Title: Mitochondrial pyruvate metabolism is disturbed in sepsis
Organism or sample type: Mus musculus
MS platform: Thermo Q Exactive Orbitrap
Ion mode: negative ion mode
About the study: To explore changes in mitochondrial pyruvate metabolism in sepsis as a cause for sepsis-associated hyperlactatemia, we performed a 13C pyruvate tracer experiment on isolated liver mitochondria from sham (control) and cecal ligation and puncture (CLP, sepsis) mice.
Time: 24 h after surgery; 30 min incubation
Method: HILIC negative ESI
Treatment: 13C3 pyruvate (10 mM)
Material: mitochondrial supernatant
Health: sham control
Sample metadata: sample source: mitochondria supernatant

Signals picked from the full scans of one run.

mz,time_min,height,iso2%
816.574,26.43,3.1e5,-
363.227,26.44,1.1e6,-
98.025,26.44,3.1e5,-
405.274,26.44,3.1e5,-
334.201,26.45,4.7e5,-
401.337,26.45,3.5e5,-
419.104,26.45,3.3e5,-
492.344,26.45,3.1e5,-
236.129,26.46,4.1e6,-
238.181,26.46,8.9e5,-
254.212,26.46,6.2e5,-
347.209,26.46,4.3e5,-
343.258,26.47,6.3e6,-
257.139,26.47,5.3e5,-
182.155,26.47,3.3e5,-
307.201,26.47,3.0e5,-
239.128,26.48,4.1e6,-
299.232,26.48,1.8e6,-
341.214,26.48,1.2e6,-
319.214,26.48,5.0e5,-
307.173,26.48,4.0e5,-
455.275,26.48,3.9e5,-
365.279,26.48,3.9e5,-
367.222,26.48,3.8e5,-
594.412,26.48,3.8e5,-
284.241,26.48,3.3e5,-
469.364,26.50,4.1e5,-
371.253,26.51,6.9e6,-
427.280,26.51,4.5e6,-
216.160,26.51,1.6e6,-
413.337,26.51,1.2e6,-
344.261,26.51,1.2e6,-
195.139,26.51,1.1e6,-
236.165,26.51,8.9e5,-
407.254,26.51,6.4e5,-
453.369,26.51,6.1e5,-
399.249,26.51,5.4e5,-
395.326,26.51,4.7e5,-
538.386,26.51,4.6e5,-
396.311,26.51,4.4e5,-
377.243,26.51,4.1e5,-
279.178,26.51,3.9e5,-
167.108,26.51,3.7e5,-
432.322,26.51,3.5e5,-
118.927,26.51,3.2e5,-
241.155,26.51,3.2e5,-
384.310,26.51,3.1e5,-
113.022,26.52,2.8e6,-
306.170,26.52,1.9e6,-
311.233,26.52,1.6e6,-
101.934,26.52,1.4e6,-
181.009,26.52,1.4e6,-
368.152,26.52,1.1e6,-
388.316,26.52,6.2e5,-
309.181,26.52,3.7e5,-
411.249,26.52,3.1e5,-
384.237,26.53,9.7e5,-
99.006,26.53,7.6e5,-
240.196,26.53,6.6e5,-
347.232,26.53,5.2e5,-
496.338,26.53,5.2e5,-
246.980,26.53,5.1e5,-
370.167,26.53,4.7e5,-
421.269,26.53,4.0e5,-
353.315,26.53,3.7e5,-
132.923,26.54,4.0e6,-
370.222,26.54,1.2e6,-
128.950,26.54,1.1e6,-
428.284,26.54,1.1e6,-
439.353,26.54,9.1e5,-
313.248,26.54,6.8e5,-
98.939,26.54,6.6e5,-
325.248,26.54,5.8e5,-
251.152,26.54,4.2e5,-
293.222,26.54,3.5e5,-
199.145,26.55,6.8e6,-
116.921,26.55,4.8e6,-
318.182,26.55,3.6e6,-
99.926,26.55,3.6e6,-
509.359,26.55,2.4e6,-
131.944,26.55,2.4e6,-
320.179,26.55,1.2e6,-
117.919,26.55,1.2e6,-
379.331,26.55,8.6e5,-
366.227,26.55,7.3e5,-
132.942,26.55,6.6e5,-
413.264,26.55,4.8e5,-
359.289,26.55,4.4e5,-
305.162,26.55,4.4e5,-
133.924,26.55,4.1e5,-
283.201,26.55,3.8e5,-
300.236,26.55,3.8e5,-
499.375,26.55,3.8e5,-
449.265,26.55,3.6e5,-
403.236,26.55,3.4e5,-
269.186,26.56,6.1e6,-
328.211,26.56,4.3e6,-
209.004,26.56,1.0e6,-
325.200,26.56,9.8e5,-
238.217,26.56,5.5e5,-
183.027,26.56,5.1e5,-
414.369,26.56,4.5e5,-
142.051,26.56,3.9e5,-
372.249,26.56,3.4e5,-
152.072,26.56,3.0e5,-
263.011,26.57,2.3e6,-
390.149,26.57,3.9e5,-
285.189,26.57,3.8e5,-
235.017,26.57,3.5e5,-
305.022,26.57,5.5e6,-
387.024,26.57,1.4e6,-
345.013,26.57,1.2e6,-
303.004,26.57,5.1e5,-
219.050,26.57,3.6e5,-
248.996,26.57,3.5e5,-
308.222,26.57,3.4e5,-
317.019,26.57,3.2e5,-
223.019,26.58,1.1e7,-
127.001,26.58,5.1e6,-
169.048,26.58,2.5e6,-
380.254,26.58,9.2e5,-
241.191,26.58,8.3e5,-
251.050,26.58,8.3e5,-
291.006,26.58,7.4e5,-
277.027,26.58,6.5e5,-
316.167,26.58,6.2e5,-
321.253,26.58,5.9e5,-
391.258,26.58,4.5e5,-
226.108,26.58,3.0e5,-
328.222,26.59,1.0e6,-
259.181,26.59,5.1e5,-
117.925,26.59,3.8e5,-
157.012,26.59,3.7e5,-
102.932,26.59,3.6e5,-
316.248,26.60,1.5e6,-
185.043,26.60,7.5e5,-
435.247,26.60,7.3e5,-
276.159,26.61,9.2e6,-
698.541,26.61,1.2e6,-
143.021,26.61,7.3e5,-
350.270,26.61,6.8e5,-
636.459,26.61,6.4e5,-
430.268,26.61,3.5e5,-
113.926,26.62,2.2e6,-
232.170,26.62,4.0e5,-
309.170,26.62,3.1e5,-
411.260,26.62,3.0e5,-
270.189,26.63,8.8e5,-
253.168,26.63,7.8e5,-
169.012,26.63,6.9e5,-
270.243,26.63,3.6e5,-
116.928,26.64,9.5e6,-
697.538,26.64,2.7e6,-
308.146,26.64,1.6e6,-
629.465,26.64,1.1e6,-
329.206,26.64,9.2e5,-
356.242,26.64,8.6e5,-
702.516,26.64,7.6e5,-
319.186,26.64,6.4e5,-
480.216,26.64,6.0e5,-
344.233,26.64,5.8e5,-
631.481,26.64,4.7e5,-
260.149,26.64,4.1e5,-
176.144,26.64,4.0e5,-
355.249,26.64,3.1e5,-
355.294,26.64,3.1e5,-
115.923,26.64,3.1e5,-
451.280,26.64,3.0e5,-
373.269,26.65,1.2e6,-
320.221,26.65,1.1e6,-
319.201,26.65,3.3e5,-
401.328,26.65,3.3e5,-
349.261,26.65,3.3e5,-
259.190,26.65,3.2e5,-
356.261,26.66,9.4e5,-
340.247,26.66,3.6e5,-
256.191,26.67,2.5e6,-
393.274,26.67,5.4e5,-
563.407,26.67,3.4e5,-
344.233,26.68,4.9e5,-
358.161,26.68,4.1e5,-
300.217,26.69,2.4e6,-
227.165,26.69,1.4e6,-
595.506,26.69,4.5e5,-
307.201,26.69,3.4e5,-
141.020,26.69,3.3e5,-
355.258,26.70,4.4e6,-
209.137,26.70,3.9e5,-
118.927,26.70,3.5e5,-
213.074,26.70,3.2e5,-
306.206,26.71,5.4e6,-
222.149,26.71,2.0e6,-
575.418,26.71,1.3e6,-
256.227,26.71,7.2e5,-
223.157,26.71,3.7e5,-
259.136,26.72,6.2e5,-
156.991,26.72,3.3e5,-
384.240,26.73,5.4e5,-
508.375,26.73,3.7e5,-
201.025,26.73,3.1e5,-
436.281,26.74,3.5e5,-
398.253,26.75,6.3e5,-
380.242,26.75,5.6e5,-
358.221,26.77,2.5e6,-
128.108,26.77,2.4e6,-
200.165,26.77,1.9e6,-
409.269,26.77,1.0e6,-
425.264,26.77,4.1e5,-
257.194,26.77,3.9e5,-
266.211,26.78,5.2e6,-
342.299,26.78,4.4e6,-
342.246,26.78,4.1e6,-
352.211,26.78,5.6e5,-
271.202,26.78,4.7e5,-
100.926,26.78,4.7e5,-
292.154,26.78,4.0e5,-
251.176,26.78,3.6e5,-
171.150,26.78,3.3e5,-
394.292,26.79,5.6e5,-
257.186,26.79,5.5e5,-
373.233,26.79,4.7e5,-
377.274,26.79,3.4e5,-
313.219,26.79,3.0e5,-
356.206,26.80,2.4e6,-
324.216,26.80,1.2e6,-
267.215,26.80,8.6e5,-
331.222,26.80,3.2e5,-
342.190,26.80,3.2e5,-
260.186,26.81,9.6e5,-
174.113,26.81,7.8e5,-
319.195,26.81,5.3e5,-
368.206,26.81,3.5e5,-
343.249,26.81,3.1e5,-
327.235,26.82,1.6e6,-
317.198,26.82,1.5e6,-
302.188,26.82,7.0e5,-
86.061,26.82,3.2e5,-
116.928,26.83,8.7e6,-
224.165,26.83,7.9e6,-
343.302,26.83,1.0e6,-
374.217,26.83,4.2e5,-
451.280,26.83,3.1e5,-
379.222,26.84,5.3e5,-
326.232,26.85,7.8e6,-
423.321,26.85,6.8e5,-
359.225,26.85,5.4e5,-
357.209,26.85,5.2e5,-
270.134,26.85,3.8e5,-
229.144,26.85,3.1e5,-
282.225,26.86,2.2e6,-
334.177,26.86,6.8e5,-
441.296,26.86,3.4e5,-
114.020,26.86,3.1e5,-
493.364,26.86,3.0e5,-
525.354,26.87,4.7e5,-
439.280,26.87,4.7e5,-
435.285,26.87,3.0e5,-
355.294,26.88,4.3e5,-
211.181,26.88,4.1e5,-
213.149,26.88,3.9e5,-
401.264,26.88,3.1e5,-
511.375,26.89,3.3e5,-
372.237,26.90,1.6e6,-
295.238,26.90,1.4e6,-
125.097,26.91,1.4e6,-
249.149,26.91,4.1e5,-
241.163,26.91,3.5e5,-
290.196,26.92,1.5e6,-
274.165,26.92,3.5e5,-
313.212,26.93,1.8e6,-
158.127,26.93,1.5e6,-
265.180,26.93,1.4e6,-
263.164,26.93,3.7e5,-
152.072,26.93,3.1e5,-
428.312,26.93,3.0e5,-
373.241,26.94,4.0e5,-
357.274,26.95,1.2e6,-
494.396,26.95,3.3e5,-
275.185,26.96,1.4e6,-
371.245,26.96,3.5e5,-
345.238,26.96,3.2e5,-
293.186,26.97,1.4e6,-
262.180,26.97,1.0e6,-
716.532,26.97,9.5e5,-
435.247,26.97,3.3e5,-
134.025,26.97,3.2e5,-
650.475,26.98,1.0e6,-
370.241,26.98,4.2e5,-
297.253,26.98,3.4e5,-
415.316,26.99,6.8e5,-
666.469,26.99,6.4e5,-
757.508,27.00,9.0e5,-
531.266,27.00,4.7e5,-
468.188,27.00,3.2e5,-
241.155,27.00,3.6e5,-
449.262,27.01,3.8e6,-
403.236,27.01,3.8e5,-
769.397,27.01,3.6e5,-
735.526,27.02,3.1e6,11
467.185,27.02,1.5e6,-
677.485,27.02,1.4e6,-
652.491,27.02,5.6e5,-
463.247,27.02,5.3e5,-
594.412,27.02,4.7e5,-
397.233,27.02,3.7e5,-
758.512,27.02,3.7e5,-
636.459,27.02,3.2e5,-
128.108,27.03,2.0e6,-
430.255,27.03,6.7e5,-
401.337,27.03,3.8e5,-
648.459,27.04,4.1e5,-
309.217,27.05,4.2e6,-
367.248,27.05,9.1e5,-
285.217,27.05,6.2e5,-
414.304,27.05,6.2e5,-
663.468,27.05,4.3e5,-
209.066,27.05,3.0e5,-
345.193,27.06,3.7e5,-
371.290,27.06,3.1e5,-
278.175,27.07,3.4e6,15
169.087,27.07,9.5e5,-
220.134,27.07,8.3e5,-
367.268,27.07,7.7e5,-
707.568,27.08,9.2e5,-
375.277,27.09,1.6e6,-
368.257,27.09,1.4e6,-
367.274,27.09,5.4e5,-
427.353,27.09,3.3e5,-
339.299,27.10,8.2e6,-
469.364,27.10,3.7e5,-
699.534,27.10,3.3e5,-
245.186,27.11,2.1e6,-
252.196,27.11,1.4e6,-
662.474,27.12,4.4e5,-
376.280,27.12,3.8e5,-
717.515,27.13,5.1e5,-
305.207,27.13,4.6e5,-
349.247,27.14,6.0e6,-
395.290,27.14,2.6e6,-
399.285,27.14,2.0e6,-
480.344,27.14,1.5e6,-
293.222,27.14,9.2e5,-
315.227,27.14,8.6e5,-
194.082,27.14,4.0e5,-
143.021,27.14,3.7e5,-
295.201,27.15,3.8e6,-
382.222,27.15,5.5e5,-
405.274,27.15,5.1e5,-
326.294,27.15,4.6e5,-
481.328,27.15,3.7e5,-
270.134,27.15,3.2e5,-
169.123,27.16,7.6e5,-
377.274,27.16,5.4e5,-
344.261,27.16,4.0e5,-
327.191,27.17,9.7e5,-
339.263,27.17,9.5e5,-
422.293,27.17,9.1e5,-
396.293,27.17,5.7e5,-
395.326,27.17,4.7e5,-
507.344,27.17,3.6e5,-
332.179,27.17,3.3e5,-
387.212,27.18,3.4e5,-
234.975,27.18,3.4e5,-
134.025,27.18,3.3e5,-
408.308,27.19,2.7e6,-
340.303,27.19,1.7e6,-
666.615,27.19,1.2e6,-
653.620,27.19,8.3e5,-
436.309,27.19,6.9e5,-
607.505,27.19,4.7e5,-
386.326,27.19,4.2e5,-
490.312,27.19,3.3e5,-
429.296,27.19,3.3e5,-
335.240,27.20,1.0e6,-
485.432,27.20,3.8e5,-
341.170,27.20,3.7e5,-
566.454,27.20,3.2e5,-
159.066,27.20,3.1e5,-
241.191,27.20,3.0e5,-
100.934,27.21,1.0e7,-
251.152,27.21,4.3e6,-
237.136,27.21,2.9e6,-
414.369,27.21,1.4e6,-
355.222,27.21,9.3e5,-
168.103,27.21,8.0e5,-
181.123,27.21,6.2e5,-
94.981,27.21,4.9e5,-
201.025,27.21,3.3e5,-
152.072,27.21,3.2e5,-
209.066,27.21,3.1e5,-
248.165,27.22,4.4e5,-
130.087,27.22,3.1e5,-
334.237,27.22,4.7e6,-
227.212,27.22,9.3e5,-
447.133,27.22,4.0e5,-
282.198,27.22,3.2e5,-
355.230,27.23,3.2e6,-
621.521,27.23,7.2e5,-
278.211,27.23,5.0e5,-
366.299,27.24,6.5e5,-
